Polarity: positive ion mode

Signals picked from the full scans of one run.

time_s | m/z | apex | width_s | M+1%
624 | 1153.624 | 1.5e1 | 5 | -
624 | 568.236 | 1.4e1 | 5 | -
625 | 696.405 | 2.4e1 | 4 | -
625 | 269.171 | 1.5e1 | 4 | -
625 | 625.795 | 1.5e1 | 2 | -
625 | 1033.534 | 1.3e1 | 3 | -
626 | 705.318 | 3.3e1 | 4 | -
626 | 405.337 | 2.8e1 | 6 | -
626 | 366.651 | 1.6e1 | 3 | -
627 | 128.952 | 3.4e1 | 20 | -
627 | 617.225 | 2.4e1 | 10 | -
627 | 158.002 | 2.3e1 | 5 | -
628 | 158.005 | 2.4e1 | 9 | -
628 | 493.268 | 2.0e1 | 7 | -
628 | 390.316 | 6.8e1 | 4 | -
629 | 158.963 | 7.4e1 | 13 | -
629 | 113.964 | 4.8e1 | 9 | -
629 | 186.962 | 3.4e1 | 3 | -
629 | 151.097 | 1.5e1 | 3 | -
629 | 181.124 | 1.4e1 | 8 | -
629 | 521.279 | 7.0e1 | 4 | -
630 | 130.969 | 2.5e1 | 7 | -
631 | 141.959 | 4.3e1 | 13 | -
632 | 733.285 | 3.8e1 | 4 | -
632 | 704.317 | 5.7e1 | 9 | -
632 | 1370.747 | 2.0e1 | 2 | -
632 | 1043.498 | 1.7e1 | 4 | 118
632 | 460.266 | 1.7e1 | 7 | -
633 | 705.828 | 5.6e1 | 7 | 93
633 | 709.420 | 2.1e1 | 8 | -
633 | 184.982 | 1.8e1 | 4 | -
633 | 624.795 | 1.4e1 | 3 | -
633 | 515.316 | 7.2e1 | 7 | -
633 | 701.346 | 7.1e1 | 11 | -
633 | 722.428 | 5.2e1 | 3 | -
633 | 368.144 | 4.3e1 | 10 | 36
633 | 366.147 | 3.2e1 | 13 | -
633 | 309.213 | 2.2e1 | 4 | -
633 | 1407.624 | 1.5e1 | 6 | -
634 | 659.363 | 5.2e1 | 5 | -
634 | 293.212 | 2.3e1 | 6 | -
634 | 1376.731 | 1.5e1 | 2 | -
634 | 240.097 | 1.4e1 | 5 | -
634 | 704.822 | 4.1e1 | 7 | -
634 | 243.214 | 4.1e1 | 7 | -
634 | 716.326 | 1.5e1 | 8 | -
635 | 286.620 | 1.5e1 | 6 | -
635 | 595.280 | 5.6e1 | 10 | -
635 | 577.268 | 4.4e1 | 12 | -
635 | 452.239 | 2.5e1 | 5 | -
635 | 633.271 | 1.6e1 | 5 | -
636 | 708.408 | 4.1e1 | 7 | -
636 | 143.962 | 1.7e1 | 13 | -
636 | 355.274 | 2.9e1 | 6 | -
636 | 569.233 | 2.3e1 | 5 | -
637 | 573.234 | 1.4e1 | 5 | -
638 | 1153.622 | 2.2e1 | 3 | -
638 | 184.990 | 1.5e1 | 4 | -
638 | 111.522 | 2.1e1 | 3 | -
638 | 571.249 | 1.6e1 | 5 | -
639 | 478.287 | 5.1e1 | 5 | -
640 | 115.966 | 2.4e1 | 28 | -
640 | 568.227 | 1.4e1 | 5 | -
640 | 113.014 | 1.6e1 | 9 | -
641 | 492.268 | 6.4e1 | 13 | 26
641 | 706.326 | 2.3e1 | 2 | -
641 | 705.316 | 3.1e1 | 3 | -
641 | 696.395 | 2.5e1 | 3 | -
641 | 733.278 | 2.3e1 | 3 | -
641 | 540.299 | 2.0e1 | 4 | -
642 | 286.622 | 2.2e1 | 8 | -
642 | 158.000 | 2.0e1 | 5 | -
642 | 309.204 | 1.3e1 | 6 | -
643 | 158.963 | 7.0e1 | 11 | -
643 | 595.287 | 4.1e1 | 4 | -
644 | 128.953 | 3.7e1 | 27 | -
644 | 452.245 | 3.0e1 | 4 | -
645 | 113.966 | 4.4e1 | 21 | -
645 | 154.992 | 1.9e1 | 5 | -
646 | 143.960 | 1.8e1 | 4 | -
647 | 130.010 | 1.6e1 | 6 | -
647 | 141.958 | 3.4e1 | 4 | -
649 | 139.985 | 3.1e1 | 9 | -
649 | 275.204 | 2.7e1 | 3 | -
649 | 540.300 | 1.7e1 | 4 | -
650 | 100.508 | 3.2e1 | 17 | -
651 | 1046.543 | 2.5e1 | 8 | -
651 | 112.016 | 7.6e1 | 88 | -
652 | 130.967 | 3.5e1 | 39 | -
652 | 158.002 | 2.6e1 | 16 | -
653 | 111.519 | 2.3e1 | 29 | -
653 | 143.960 | 1.6e1 | 3 | -
653 | 113.018 | 1.5e1 | 4 | -
653 | 494.328 | 1.4e1 | 5 | -
654 | 158.964 | 6.5e1 | 10 | -
654 | 186.959 | 4.1e1 | 11 | -
655 | 184.986 | 2.2e1 | 7 | -
656 | 141.959 | 5.0e1 | 6 | -
657 | 333.141 | 3.4e1 | 5 | -
657 | 331.133 | 3.0e1 | 6 | -
657 | 333.135 | 2.6e1 | 12 | -
657 | 140.999 | 1.5e1 | 7 | -
658 | 128.949 | 2.3e1 | 4 | -
659 | 577.272 | 5.9e1 | 11 | -
659 | 140.992 | 1.9e1 | 4 | -
660 | 158.961 | 7.3e1 | 18 | -
660 | 141.961 | 4.6e1 | 16 | -
660 | 1016.513 | 3.7e1 | 3 | -
660 | 184.991 | 2.3e1 | 13 | -
661 | 113.965 | 4.3e1 | 38 | -
661 | 112.518 | 1.7e1 | 8 | -
663 | 186.961 | 3.4e1 | 6 | -
663 | 1016.528 | 2.3e1 | 4 | -
663 | 130.008 | 1.8e1 | 4 | -
664 | 355.286 | 1.4e1 | 9 | -
664 | 469.114 | 2.3e1 | 4 | -
664 | 701.363 | 1.8e1 | 5 | -
665 | 1010.499 | 5.0e1 | 5 | -
665 | 560.161 | 2.3e1 | 4 | -
665 | 467.127 | 2.1e1 | 6 | -
665 | 110.017 | 3.5e1 | 6 | -
665 | 229.046 | 1.9e1 | 4 | -
665 | 348.140 | 1.6e1 | 4 | -
665 | 155.004 | 1.5e1 | 8 | -
666 | 488.241 | 5.1e1 | 7 | -
666 | 259.207 | 4.1e1 | 10 | -
666 | 470.240 | 3.2e1 | 2 | -
667 | 559.168 | 5.8e1 | 8 | -
667 | 302.979 | 1.6e1 | 5 | -
667 | 335.247 | 4.0e1 | 8 | -
667 | 563.172 | 2.3e1 | 7 | -
667 | 1011.513 | 2.0e1 | 6 | -
668 | 558.170 | 6.3e1 | 8 | -
668 | 300.975 | 1.8e1 | 4 | -
668 | 543.213 | 1.7e1 | 7 | -
668 | 113.015 | 1.6e1 | 17 | -
668 | 528.243 | 3.4e1 | 6 | -
669 | 558.158 | 7.0e1 | 7 | -
669 | 1065.426 | 2.0e1 | 3 | -
669 | 158.007 | 1.9e1 | 9 | -
669 | 291.190 | 2.3e1 | 6 | -
670 | 461.192 | 1.8e1 | 5 | -
670 | 561.168 | 5.3e1 | 7 | -
671 | 307.192 | 2.2e1 | 8 | -
671 | 528.237 | 2.1e1 | 5 | -
672 | 506.252 | 5.6e1 | 8 | -
672 | 143.961 | 3.2e1 | 6 | -
672 | 532.202 | 1.5e1 | 3 | -
672 | 1024.570 | 6.4e1 | 4 | 52
672 | 619.247 | 3.2e1 | 5 | -
672 | 111.522 | 2.0e1 | 10 | -
673 | 139.989 | 3.2e1 | 5 | -
673 | 997.610 | 2.8e1 | 3 | 62
673 | 115.963 | 2.0e1 | 28 | -
673 | 507.242 | 1.5e1 | 4 | -
673 | 412.211 | 5.7e1 | 3 | -
673 | 542.309 | 5.6e1 | 4 | -
673 | 637.185 | 2.7e1 | 2 | -
673 | 128.951 | 2.3e1 | 18 | -
674 | 548.297 | 2.1e1 | 4 | -
674 | 259.202 | 1.7e1 | 4 | -
674 | 603.241 | 2.5e1 | 3 | -
674 | 1025.598 | 2.4e1 | 3 | -
675 | 158.963 | 7.2e1 | 17 | -
675 | 110.018 | 3.4e1 | 11 | -
675 | 184.988 | 1.8e1 | 6 | -
676 | 596.309 | 4.9e1 | 4 | -
677 | 638.194 | 3.0e1 | 4 | -
677 | 186.961 | 2.8e1 | 5 | -
677 | 546.776 | 2.1e1 | 7 | -
677 | 113.019 | 1.8e1 | 4 | -
677 | 632.195 | 6.2e1 | 14 | -
677 | 453.244 | 2.7e1 | 7 | -
678 | 601.264 | 4.3e1 | 11 | -
678 | 1051.600 | 3.0e1 | 4 | -
678 | 184.981 | 2.3e1 | 4 | -
678 | 597.306 | 2.1e1 | 5 | -
678 | 111.517 | 1.9e1 | 2 | -
678 | 335.254 | 6.8e1 | 8 | -
678 | 561.379 | 5.0e1 | 4 | -
678 | 262.228 | 1.5e1 | 8 | -
678 | 544.783 | 1.5e1 | 6 | -
679 | 568.229 | 4.5e1 | 3 | -
679 | 287.628 | 2.3e1 | 4 | -
679 | 184.074 | 1.4e1 | 5 | -
679 | 263.239 | 3.2e1 | 8 | -
679 | 243.212 | 2.1e1 | 5 | -
679 | 158.005 | 1.9e1 | 3 | -
680 | 581.282 | 5.0e1 | 6 | -
680 | 511.252 | 1.6e1 | 6 | -
680 | 1036.593 | 1.5e1 | 6 | -
681 | 261.222 | 7.2e1 | 8 | -
681 | 532.351 | 6.2e1 | 5 | -
681 | 542.317 | 3.9e1 | 7 | -
681 | 141.964 | 4.2e1 | 6 | -
681 | 603.240 | 1.5e1 | 4 | -
681 | 287.121 | 1.4e1 | 12 | -
682 | 596.310 | 3.6e1 | 3 | -
682 | 158.966 | 4.4e1 | 4 | -
682 | 143.962 | 1.6e1 | 3 | -
